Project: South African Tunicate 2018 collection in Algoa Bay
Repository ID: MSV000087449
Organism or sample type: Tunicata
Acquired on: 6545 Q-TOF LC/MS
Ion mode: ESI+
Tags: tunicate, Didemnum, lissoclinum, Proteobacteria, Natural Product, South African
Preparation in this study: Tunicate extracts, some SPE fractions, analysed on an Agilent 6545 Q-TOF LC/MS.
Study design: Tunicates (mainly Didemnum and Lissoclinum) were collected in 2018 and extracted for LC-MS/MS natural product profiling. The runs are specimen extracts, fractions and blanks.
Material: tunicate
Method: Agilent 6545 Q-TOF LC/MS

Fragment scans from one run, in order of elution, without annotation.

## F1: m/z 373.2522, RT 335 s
* 55.055/51
* 57.069/50
* 69.068/49
* 81.069/100
* 93.069/53
* 96.089/57
* 105.069/62
* 108.080/55
* 119.084/58
* 120.089/51
* 133.101/72
* 140.069/70
* 145.100/49
* 194.110/60
* 197.130/70
* 209.134/46
* 235.148/51
* 247.146/63
* 249.162/88
* 250.167/45
* 319.195/49
* 373.251/46

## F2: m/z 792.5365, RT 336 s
* 86.097/9
* 124.998/4
* 184.073/100
* 251.163/5
* 421.271/5
* 468.305/5
* 746.421/4
* 788.174/5
* 792.534/94

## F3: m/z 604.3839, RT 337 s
* 87.044/11
* 121.062/5
* 177.127/16
* 178.129/7
* 184.072/33
* 193.090/5
* 207.101/90
* 208.105/5
* 217.076/5
* 219.133/5
* 263.163/100
* 264.168/23
* 265.170/14
* 273.254/6
* 295.131/5
* 313.167/7
* 336.162/5
* 383.750/6
* 397.328/5
* 475.229/14
* 476.239/7
* 604.387/8

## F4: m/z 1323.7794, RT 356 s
* 83.049/1
* 152.057/1
* 621.341/1
* 724.470/1
* 934.547/1
* 1206.694/1
* 1238.726/6
* 1239.729/2
* 1292.742/1
* 1323.779/100

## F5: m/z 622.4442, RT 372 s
* 184.072/4
* 241.180/4
* 259.191/100
* 260.192/18
* 364.260/29
* 365.265/9
* 531.343/4
* 622.439/6

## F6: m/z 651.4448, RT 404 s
* 89.059/4
* 124.996/2
* 133.085/3
* 156.113/2
* 162.100/2
* 173.090/2
* 175.071/2
* 177.113/2
* 184.073/2
* 207.102/2
* 259.166/2
* 260.191/2
* 295.130/2
* 318.120/2
* 339.232/2
* 356.199/2
* 365.233/2
* 511.434/2
* 583.362/2
* 633.475/2
* 635.379/2
* 651.443/100

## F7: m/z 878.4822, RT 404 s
* 137.058/8
* 184.073/5
* 277.180/28
* 661.445/100
* 662.449/35
* 663.451/12
* 693.472/91
* 694.474/41
* 695.479/8
* 846.454/43
* 847.456/23
* 848.458/8
* 878.483/31

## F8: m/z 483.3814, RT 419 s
* 57.070/1
* 71.086/1
* 200.200/1
* 207.122/1
* 270.277/1
* 483.381/100

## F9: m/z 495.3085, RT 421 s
* 57.033/7
* 57.069/5
* 369.240/91
* 370.245/18
* 371.256/100
* 372.258/15
* 495.309/29

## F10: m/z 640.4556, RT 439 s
* 55.055/7
* 67.055/5
* 95.087/4
* 138.053/10
* 145.100/4
* 194.113/5
* 233.113/5
* 261.145/4
* 348.213/11
* 374.230/100
* 375.232/33
* 376.235/9
* 444.273/5

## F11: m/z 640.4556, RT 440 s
* 85.065/1
* 109.099/2
* 111.078/1
* 119.085/1
* 184.074/1
* 205.122/1
* 221.130/1
* 257.227/1
* 263.161/1
* 269.109/1
* 280.266/1
* 301.208/2
* 323.178/1
* 383.258/1
* 400.236/2
* 423.248/1
* 433.273/1
* 437.184/1
* 457.428/2
* 575.278/1
* 626.382/1
* 640.454/100

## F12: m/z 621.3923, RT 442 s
* 177.087/1
* 529.328/4
* 530.333/2
* 621.392/100

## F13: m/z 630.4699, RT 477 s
* 60.052/6
* 73.045/8
* 82.025/7
* 85.101/8
* 95.087/8
* 109.100/13
* 111.079/8
* 189.126/7
* 233.173/8
* 239.178/6
* 275.120/6
* 277.180/10
* 288.270/6
* 311.256/8
* 334.238/8
* 359.170/6
* 480.310/7
* 508.326/7
* 532.328/6
* 596.445/6
* 613.495/6
* 630.468/100

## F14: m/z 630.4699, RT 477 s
* 55.056/23
* 67.054/19
* 69.070/17
* 75.044/17
* 82.064/19
* 88.049/15
* 95.047/28
* 97.102/15
* 121.099/16
* 137.131/27
* 147.114/17
* 184.075/17
* 185.096/29
* 191.143/26
* 231.173/16
* 275.126/24
* 277.177/22
* 365.227/16
* 366.245/14
* 475.303/15
* 495.319/14
* 630.468/100

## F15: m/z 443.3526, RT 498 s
* 69.069/100
* 81.069/43
* 93.069/58
* 95.086/67
* 109.062/44
* 109.102/95
* 121.100/45
* 125.131/69
* 131.085/57
* 133.100/72
* 135.080/59
* 135.115/40
* 145.100/42
* 149.131/56
* 151.148/53
* 159.115/47
* 175.147/65
* 201.163/59
* 281.190/42
* 407.329/52
* 425.339/69
* 443.348/97

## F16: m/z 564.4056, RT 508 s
* 135.080/16
* 147.080/7
* 179.106/12
* 191.106/90
* 191.143/100
* 192.110/11
* 192.146/23
* 269.154/23
* 270.156/5
* 311.295/10
* 313.180/53
* 314.184/18
* 325.217/4

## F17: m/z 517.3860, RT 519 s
* 69.070/1
* 81.071/1
* 89.059/1
* 97.100/2
* 101.057/2
* 117.087/1
* 167.067/2
* 175.099/1
* 191.142/2
* 192.144/1
* 208.054/1
* 245.135/1
* 247.146/2
* 269.151/2
* 296.266/2
* 320.258/2
* 340.242/1
* 372.330/2
* 432.314/1
* 472.397/1
* 502.449/1
* 517.386/100

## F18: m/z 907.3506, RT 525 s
* 907.351/100

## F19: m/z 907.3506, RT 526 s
* 184.072/1
* 352.927/1
* 412.208/1
* 466.338/1
* 726.103/1
* 907.350/100

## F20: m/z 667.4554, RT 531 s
* 107.086/36
* 111.101/38
* 115.021/38
* 149.134/29
* 184.072/32
* 187.109/35
* 203.184/32
* 223.092/45
* 243.136/29
* 256.137/31
* 277.180/100
* 287.244/33
* 307.121/34
* 321.177/37
* 337.263/49
* 339.188/39
* 353.234/36
* 387.282/47
* 454.362/34
* 490.456/24
* 650.306/33
* 667.463/45

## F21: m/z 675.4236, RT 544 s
* 60.055/39
* 69.045/63
* 81.069/66
* 117.070/70
* 119.085/76
* 120.088/50
* 133.100/50
* 137.059/100
* 145.101/56
* 184.072/84
* 193.082/43
* 251.176/50
* 283.170/42
* 307.247/51
* 329.173/55
* 357.197/42
* 360.219/67
* 363.211/55
* 394.207/43
* 621.229/44
* 660.518/56
* 675.421/80

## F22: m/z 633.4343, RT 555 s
* 57.069/9
* 81.068/11
* 83.048/8
* 83.084/11
* 99.115/8
* 118.048/13
* 136.082/12
* 181.120/8
* 203.179/7
* 233.151/9
* 270.178/12
* 278.285/10
* 283.241/13
* 309.278/7
* 313.180/8
* 401.200/8
* 417.273/9
* 448.326/13
* 581.241/14
* 618.011/8
* 627.502/10
* 633.435/100

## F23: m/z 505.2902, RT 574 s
* 57.070/54
* 69.070/4
* 81.068/5
* 95.046/5
* 97.063/6
* 115.059/6
* 121.100/5
* 186.996/5
* 198.130/5
* 281.039/100
* 282.044/31
* 283.033/9
* 337.102/57
* 338.103/24
* 339.102/9
* 393.164/29
* 394.166/5

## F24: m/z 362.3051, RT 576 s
* 110.095/9
* 123.115/1
* 136.078/22
* 166.082/7
* 225.113/10
* 247.096/9
* 250.171/2
* 280.859/11
* 305.154/13
* 347.298/7
* 347.335/5
* 362.304/100

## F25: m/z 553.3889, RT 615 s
* 85.102/7
* 133.084/7
* 216.923/12
* 311.290/11
* 313.180/85
* 314.185/29
* 467.344/7
* 512.267/4
* 553.391/100

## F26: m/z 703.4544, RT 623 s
* 69.033/45
* 95.083/60
* 107.083/49
* 109.099/34
* 139.110/87
* 190.061/88
* 190.088/7
* 207.031/83
* 261.133/8
* 285.109/8
* 403.211/22
* 406.347/42
* 419.184/54
* 587.413/29
* 691.348/13
* 703.448/100

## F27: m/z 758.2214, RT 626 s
* 147.065/21
* 221.083/44
* 281.051/100
* 282.051/27
* 283.052/22
* 295.101/11
* 341.019/33
* 342.016/6
* 355.069/35
* 356.069/21
* 369.117/8
* 415.034/20
* 416.035/12
* 429.088/56
* 430.085/15
* 431.087/17
* 503.105/58
* 504.105/42
* 505.106/7
* 506.105/15
* 565.071/7
* 758.220/45

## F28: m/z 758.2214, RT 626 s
* 73.047/69
* 74.049/13
* 75.043/18
* 87.043/10
* 101.060/10
* 147.065/90
* 148.067/18
* 149.066/12
* 207.031/77
* 208.033/19
* 221.084/67
* 222.089/12
* 266.998/15
* 281.050/100
* 282.052/48
* 283.047/16
* 326.965/41
* 341.017/94
* 342.016/19
* 355.071/21
* 415.034/33
* 416.039/19

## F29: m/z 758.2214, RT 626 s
* 73.047/18
* 221.084/21
* 222.085/8
* 281.052/100
* 282.052/31
* 283.051/11
* 295.101/14
* 341.020/18
* 342.019/9
* 343.013/10
* 355.069/29
* 356.068/9
* 357.066/7
* 415.036/11
* 416.038/8
* 429.089/50
* 430.093/19
* 431.086/10
* 503.106/54
* 504.106/53
* 505.107/28
* 758.219/41

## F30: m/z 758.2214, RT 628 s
* 73.046/10
* 147.066/12
* 207.032/11
* 221.085/27
* 281.051/100
* 282.051/17
* 283.052/9
* 295.103/12
* 326.966/4
* 341.019/11
* 355.069/23
* 357.068/9
* 415.039/12
* 429.087/28
* 430.089/12
* 431.088/7
* 503.108/49
* 504.109/28
* 505.108/11
* 506.107/12
* 758.222/44

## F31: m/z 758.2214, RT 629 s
* 73.046/11
* 147.066/8
* 221.084/54
* 222.085/8
* 281.051/100
* 282.051/21
* 283.049/22
* 295.102/14
* 341.018/32
* 342.016/21
* 355.068/37
* 357.066/10
* 369.123/9
* 415.037/12
* 416.039/16
* 429.087/57
* 430.088/16
* 431.088/18
* 503.107/50
* 504.109/40
* 505.107/27
* 758.221/49

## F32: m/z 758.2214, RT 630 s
* 73.046/80
* 147.065/100
* 148.067/20
* 207.032/31
* 208.031/5
* 221.084/53
* 222.084/7
* 266.998/22
* 267.998/6
* 281.051/96
* 282.052/38
* 283.048/11
* 326.966/29
* 341.018/64
* 342.019/28
* 343.016/6
* 355.070/17
* 357.065/5
* 415.035/25
* 416.037/10
* 417.030/8
* 429.089/9

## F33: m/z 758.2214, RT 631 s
* 73.047/95
* 74.049/7
* 147.065/71
* 148.066/15
* 207.032/28
* 208.031/9
* 221.084/49
* 222.084/16
* 223.083/6
* 266.999/10
* 281.050/100
* 282.052/30
* 283.048/24
* 326.966/22
* 341.017/67
* 342.018/29
* 343.016/11
* 355.068/27
* 356.070/15
* 415.036/19
* 416.039/9
* 417.033/10

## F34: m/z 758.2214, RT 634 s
* 73.047/60
* 74.048/16
* 75.047/10
* 147.065/58
* 148.068/9
* 149.064/9
* 207.032/43
* 221.084/63
* 222.086/8
* 267.000/26
* 268.003/9
* 281.051/100
* 282.051/27
* 283.049/12
* 326.966/23
* 327.963/13
* 328.962/9
* 341.018/36
* 342.018/16
* 355.071/16
* 415.038/28
* 416.037/15

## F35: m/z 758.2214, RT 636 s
* 73.047/99
* 135.114/10
* 147.065/48
* 148.067/18
* 207.035/12
* 208.033/9
* 221.084/42
* 222.082/8
* 223.076/8
* 281.051/100
* 282.053/47
* 283.048/7
* 325.986/8
* 326.965/12
* 327.964/10
* 341.018/47
* 342.018/44
* 355.070/25
* 356.070/11
* 415.035/16
* 415.986/7
* 416.038/10

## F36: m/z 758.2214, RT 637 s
* 221.081/33
* 223.062/11
* 281.049/100
* 282.053/48
* 295.102/28
* 296.098/6
* 343.014/5
* 355.069/15
* 356.065/19
* 371.115/7
* 415.032/7
* 416.038/10
* 429.089/41
* 430.086/22
* 475.007/11
* 503.108/54
* 504.108/33
* 505.107/26
* 506.104/5
* 519.132/7
* 741.190/5
* 758.216/20

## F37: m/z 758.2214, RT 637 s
* 73.046/100
* 83.086/17
* 147.066/66
* 148.063/10
* 195.138/13
* 207.031/17
* 221.086/44
* 222.084/8
* 266.997/30
* 281.051/94
* 282.050/42
* 283.049/28
* 341.016/60
* 342.014/14
* 343.016/41
* 355.069/29
* 356.069/18
* 415.035/27
* 416.038/21
* 431.085/12
* 705.289/8
* 727.474/8

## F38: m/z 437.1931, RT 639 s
* 209.135/4
* 437.194/100

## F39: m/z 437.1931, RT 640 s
* 379.297/2
* 437.194/100

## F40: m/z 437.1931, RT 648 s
* 336.133/10
* 437.192/100

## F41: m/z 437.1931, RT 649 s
* 166.157/8
* 437.193/100

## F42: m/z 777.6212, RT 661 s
* 213.110/12
* 342.040/40
* 513.283/2
* 619.424/13
* 777.619/100

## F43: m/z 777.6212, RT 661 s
* 106.966/31
* 271.247/15
* 279.191/30
* 284.119/8
* 391.230/16
* 507.245/11
* 512.370/11
* 609.440/27
* 643.488/8
* 694.275/2
* 777.621/100

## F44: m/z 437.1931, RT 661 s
* 437.193/100
* 437.424/3
* 437.558/3

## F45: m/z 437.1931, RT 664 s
* 64.978/5
* 437.194/100

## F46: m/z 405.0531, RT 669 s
* 328.010/88
* 405.053/100

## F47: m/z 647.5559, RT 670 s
* 647.312/16
* 647.488/25
* 647.559/100
* 647.809/4

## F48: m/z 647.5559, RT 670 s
* 69.068/100
* 395.385/71
* 529.362/100

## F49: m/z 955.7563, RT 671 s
* 64.976/39
* 69.070/20
* 83.083/59
* 201.164/27
* 239.081/88
* 245.228/96
* 381.259/16
* 474.264/17
* 515.481/64
* 582.313/23
* 617.519/48
* 649.823/22
* 657.509/8
* 676.533/11
* 701.527/9
* 702.533/17
* 784.550/55
* 832.605/11
* 919.459/48
* 955.764/100

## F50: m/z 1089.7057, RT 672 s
* 161.130/11
* 467.205/10
* 1058.350/3
* 1089.703/100

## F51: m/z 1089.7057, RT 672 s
* 109.029/11
* 159.843/29
* 283.242/10
* 413.193/6
* 440.269/10
* 545.241/15
* 565.424/4
* 611.458/6
* 635.500/10
* 659.489/16
* 703.479/3
* 889.581/13
* 997.704/9
* 1020.751/1
* 1036.517/6
* 1043.706/17
* 1089.706/100

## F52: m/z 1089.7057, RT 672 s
* 57.071/45
* 81.071/28
* 90.975/68
* 242.953/43
* 267.978/37
* 278.223/30
* 363.251/32
* 409.219/38
* 415.124/75
* 449.260/46
* 590.491/40
* 658.476/59
* 696.461/33
* 703.472/100
* 741.492/36
* 787.453/67
* 834.458/41
* 906.699/27
* 998.696/31
* 1043.697/94
* 1044.691/62
* 1089.713/93

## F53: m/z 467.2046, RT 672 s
* 355.078/100
* 467.204/82

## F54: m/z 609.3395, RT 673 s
* 609.342/100

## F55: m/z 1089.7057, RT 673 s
* 149.091/3
* 395.294/8
* 578.120/14
* 940.119/5
* 1089.709/100

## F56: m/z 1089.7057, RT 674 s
* 128.154/6
* 467.204/14
* 876.506/3
* 953.485/2
* 957.760/4
* 1031.200/1
* 1089.708/100

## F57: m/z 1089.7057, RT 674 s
* 249.167/8
* 467.207/3
* 830.701/1
* 836.490/2
* 952.693/2
* 991.706/9
* 1089.703/100

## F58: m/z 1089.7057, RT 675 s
* 467.207/12
* 871.441/8
* 1089.710/100

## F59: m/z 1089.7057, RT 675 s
* 361.120/15
* 363.218/3
* 467.207/11
* 487.301/17
* 531.325/3
* 615.926/6
* 657.473/7
* 704.488/9
* 810.771/2
* 812.048/7
* 899.671/3
* 997.680/13
* 998.700/8
* 1043.699/17
* 1056.815/8
* 1089.702/100

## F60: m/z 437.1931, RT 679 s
* 437.191/100

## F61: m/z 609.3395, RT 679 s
* 64.977/17
* 609.336/100

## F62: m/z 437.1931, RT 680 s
* 85.100/17
* 437.193/100

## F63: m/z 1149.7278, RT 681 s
* 393.225/5
* 893.486/13
* 947.186/6
* 1013.522/10
* 1059.745/3
* 1149.723/100
